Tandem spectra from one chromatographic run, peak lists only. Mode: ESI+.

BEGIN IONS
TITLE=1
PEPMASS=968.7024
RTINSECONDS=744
968.6920 100
965.6694 37
630.6306 33
627.5774 20
768.5858 14
912.6384 14
966.6704 13
742.5619 13
954.7067 12
631.6353 11
913.6320 11
769.5820 10
796.6024 10
264.2687 10
964.6540 9
795.6213 8
885.6768 8
394.1921 7
END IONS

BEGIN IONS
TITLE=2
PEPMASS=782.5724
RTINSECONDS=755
184.0738 100
389.3055 21
723.4980 15
146.9807 13
782.5687 13
725.5020 10
721.5075 9
209.0834 7
390.3096 6
780.5786 6
599.5008 5
724.5030 5
392.2943 5
722.5148 4
577.5142 4
415.2435 4
179.1021 4
225.1008 4
END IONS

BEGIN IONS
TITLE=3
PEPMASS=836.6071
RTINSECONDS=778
184.0721 100
836.6118 50
768.5796 38
775.5114 34
834.6810 23
769.5875 20
777.5792 20
709.5167 18
778.5749 15
652.6064 13
146.9881 12
259.0946 10
651.5099 10
96.0898 10
207.9981 10
517.3875 10
276.2467 9
772.5231 9
END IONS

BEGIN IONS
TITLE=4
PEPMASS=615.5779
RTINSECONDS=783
615.5772 100
613.5258 11
221.1192 10
311.1444 10
305.2014 9
289.0918 9
264.2582 9
165.0598 8
123.0414 8
371.2063 8
177.1282 8
213.0152 7
303.1114 7
121.0570 7
367.2522 7
316.1609 7
335.1680 7
443.2240 7
END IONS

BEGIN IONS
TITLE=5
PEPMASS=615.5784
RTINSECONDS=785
615.5823 100
181.0815 10
367.1801 9
255.1241 9
104.1062 8
261.1053 8
197.1118 8
284.0847 8
613.5527 8
124.0886 7
485.3130 7
257.0908 7
555.3719 7
314.1737 7
613.3426 7
341.1460 7
293.1684 6
179.1201 6
END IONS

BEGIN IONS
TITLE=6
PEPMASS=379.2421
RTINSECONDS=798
184.0727 100
262.2551 47
256.0019 26
124.9980 25
320.1721 18
369.2329 16
212.0207 14
263.2617 14
249.1099 13
273.9898 12
184.0297 12
273.0074 11
257.9952 11
269.0124 11
311.3005 11
318.1605 11
204.0376 11
369.7434 11
END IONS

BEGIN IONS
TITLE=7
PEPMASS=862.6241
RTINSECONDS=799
264.2679 100
520.5075 97
603.5302 36
184.0739 32
521.5140 30
265.2729 29
604.5358 26
502.5022 21
844.6198 18
503.4979 15
601.5210 15
845.6120 14
282.2751 13
267.2680 8
522.5189 8
602.5349 7
504.5092 7
846.6325 6
END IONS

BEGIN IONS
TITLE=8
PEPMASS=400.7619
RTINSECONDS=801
355.1903 100
331.2168 46
312.0368 36
256.0005 34
337.1846 30
335.1696 27
226.9402 27
213.9551 25
189.0047 24
359.1665 22
353.1754 22
329.1756 20
360.1607 20
184.0674 19
185.0776 19
86.0955 18
140.9827 18
252.9497 18
END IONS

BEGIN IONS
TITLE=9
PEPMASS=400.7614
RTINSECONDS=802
355.1891 100
331.2129 99
184.0755 58
335.1673 56
252.9569 47
312.0309 41
337.1812 36
359.1659 35
255.9928 31
270.9621 31
208.9265 28
213.9595 24
269.9745 23
339.2240 23
226.9399 23
333.1663 23
329.1869 22
239.9657 22
END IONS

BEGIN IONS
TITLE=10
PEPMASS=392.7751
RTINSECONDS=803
339.2199 100
331.2185 41
357.2299 31
337.2057 28
216.9794 24
361.2503 23
104.1061 22
340.2246 21
361.1985 19
244.9518 18
228.9732 17
321.2000 17
369.2057 15
361.7489 14
86.0982 14
260.1600 12
343.1971 11
319.1614 11
END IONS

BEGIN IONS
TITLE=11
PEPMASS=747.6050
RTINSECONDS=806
184.0727 100
605.5480 43
747.6063 33
606.5527 19
603.5334 14
361.2732 12
604.5365 7
719.8863 6
390.2750 6
719.5493 5
744.5879 5
185.0750 4
609.5184 4
283.1283 4
745.8963 3
182.0814 3
159.0743 3
719.7144 3
END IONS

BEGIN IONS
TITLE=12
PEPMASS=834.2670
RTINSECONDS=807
203.1025 100
832.5099 58
832.7580 45
799.4728 41
832.2565 40
184.0743 38
259.1015 27
832.0179 27
430.2611 26
832.5557 24
372.1731 24
671.4021 23
456.7774 22
834.2713 20
810.1725 20
825.1276 19
331.1902 19
603.5321 19
END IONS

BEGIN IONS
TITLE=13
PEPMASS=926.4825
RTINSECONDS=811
922.0084 100
923.0115 81
924.0104 21
603.5284 3
921.9033 2
542.2558 2
817.5853 2
922.4696 2
879.8882 2
194.0033 2
215.1355 2
924.9118 2
728.0920 2
908.6173 2
926.4882 1
190.0503 1
840.5387 1
791.0194 1
END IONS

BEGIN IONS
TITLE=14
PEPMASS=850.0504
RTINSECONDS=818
808.0040 100
850.0435 29
809.0076 19
86.0945 15
567.7812 12
213.1612 12
847.3758 12
759.3879 11
753.9418 11
682.3439 10
713.0587 9
210.9588 9
214.1630 8
604.5562 8
689.0249 8
190.0485 8
681.3469 8
234.1404 8
END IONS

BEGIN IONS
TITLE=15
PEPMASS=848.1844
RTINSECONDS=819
807.9989 100
185.1645 28
252.1114 22
809.0016 21
110.0710 19
129.0983 15
559.2812 14
235.1226 11
750.4689 11
261.1601 11
796.3712 11
171.1027 11
580.2346 10
825.0322 10
621.7209 10
242.1799 10
184.0817 10
136.0746 10
END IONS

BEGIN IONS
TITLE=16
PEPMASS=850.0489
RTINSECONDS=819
808.0006 100
850.0535 27
809.0125 16
185.1620 9
217.1329 8
213.1639 7
671.8663 7
752.8112 7
809.9731 7
653.2761 6
228.1321 6
665.3789 6
847.6475 6
767.6521 6
101.0730 6
120.0890 6
776.2009 6
726.1883 5
END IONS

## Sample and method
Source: Homo sapiens
Acquired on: maXis
This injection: method: Bruker maXis Impact II, C18 reversed-phase LC-MS/MS; clinical group: cystic fibrosis; material: sputum; extract: ethyl acetate and methanol
Data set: Longitudinal CF Sputum Samples
